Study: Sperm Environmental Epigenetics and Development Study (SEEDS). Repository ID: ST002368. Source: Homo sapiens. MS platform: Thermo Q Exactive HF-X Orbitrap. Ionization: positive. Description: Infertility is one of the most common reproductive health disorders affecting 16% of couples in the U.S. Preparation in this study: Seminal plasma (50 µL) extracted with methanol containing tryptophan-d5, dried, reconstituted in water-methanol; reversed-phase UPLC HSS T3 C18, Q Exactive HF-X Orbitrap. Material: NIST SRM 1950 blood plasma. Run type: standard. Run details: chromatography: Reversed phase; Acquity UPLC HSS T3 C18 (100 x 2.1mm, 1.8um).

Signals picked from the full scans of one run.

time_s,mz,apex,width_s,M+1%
803,414.3004,1.5e6,9,-
803,113.0598,2.5e5,6,-
803,150.1127,2.0e5,9,-
804,109.1013,4.0e6,6,-
804,95.0856,3.4e6,8,-
804,121.1013,3.1e6,6,-
804,107.0857,2.7e6,6,-
804,243.1356,1.6e6,5,-
804,251.1980,1.2e6,8,-
804,163.0280,3.2e5,255,-
804,105.0398,3.1e5,468,-
804,146.1177,2.4e5,36,-
806,237.1461,4.7e6,6,-
806,265.1772,7.2e5,15,-
806,187.9712,4.1e5,341,-
806,291.1565,3.2e5,17,-
806,199.0578,2.5e5,11,-
807,269.1722,1.6e6,6,-
807,187.9821,2.2e5,14,-
809,317.1723,3.2e6,5,-
809,161.1326,2.8e6,5,-
809,239.1272,1.2e6,9,-
810,347.1254,4.4e6,5,-
810,136.0735,2.5e5,92,-
812,121.1013,3.1e6,4,-
812,91.0543,2.2e6,6,-
812,119.0857,1.6e6,6,-
812,97.0649,1.3e6,8,-
812,125.0963,1.1e6,8,-
812,111.0806,7.1e5,15,-
812,94.0414,6.9e5,11,-
812,227.2006,5.3e5,37,-
812,181.1588,5.1e5,12,-
812,216.0190,4.5e5,213,-
812,213.1850,3.9e5,17,-
813,221.1173,5.4e6,8,-
813,109.1013,3.9e6,4,-
813,95.0856,3.4e6,6,-
813,107.0856,2.5e6,4,-
813,105.0700,1.3e6,8,-
813,93.0700,8.5e5,17,-
813,164.9907,5.8e5,25,-
813,219.0541,5.2e5,289,-
813,141.0900,4.1e5,28,-
813,113.0962,3.5e5,20,-
813,178.0105,3.0e5,297,-
813,179.1051,3.0e5,28,-
813,180.1360,2.9e5,28,-
813,166.9892,2.8e5,15,-
813,391.2844,2.6e5,22,-
813,137.0661,2.4e5,36,-
815,241.1774,6.1e6,8,-
815,272.2947,2.7e6,6,-
815,209.1537,1.7e6,5,-
816,185.1537,2.0e6,8,-
816,414.3004,1.4e6,8,-
816,139.0424,4.8e5,168,-
816,166.9810,3.9e5,43,-
816,176.1282,2.7e5,11,-
816,233.0785,2.4e5,29,-
818,293.2086,7.9e6,8,-
818,233.0697,1.5e6,268,-
818,211.1118,6.2e5,8,-
818,216.9996,6.0e5,196,-
818,101.0084,4.7e5,551,-
818,314.3052,4.6e5,9,-
818,141.0774,4.5e5,210,-
818,166.0617,3.8e5,176,-
818,227.0061,2.9e5,11,-
818,157.1224,2.6e5,9,-
818,142.1228,2.2e5,22,-
821,163.0754,6.5e5,17,-
821,222.9946,6.2e5,164,-
821,235.1664,5.9e5,47,-
821,248.9373,3.2e5,191,-
821,188.9792,3.0e5,98,-
821,124.9300,2.1e5,14,-
823,134.0355,9.4e5,442,-
823,128.9798,2.3e5,13,-
824,293.2086,5.3e6,5,-
824,272.2947,2.3e6,6,-
824,332.3311,9.6e5,5,-
824,141.1275,2.6e5,34,-
824,87.9716,2.1e5,11,-
826,337.2348,7.4e6,5,-
826,331.1879,6.3e6,5,-
826,191.1796,1.3e6,6,-
826,267.1928,9.0e5,8,-
826,255.0207,8.5e5,142,-
826,119.9869,6.9e5,420,-
826,141.0906,4.1e5,44,-
826,123.9784,2.8e5,13,-
826,190.0388,2.6e5,39,-
826,199.0578,2.5e5,42,-
826,167.0496,2.5e5,20,-
826,158.0126,2.5e5,17,-
826,136.1123,2.4e5,31,-
827,316.2847,3.0e6,6,-
827,161.0962,2.6e6,6,-
827,170.0965,2.9e5,93,-
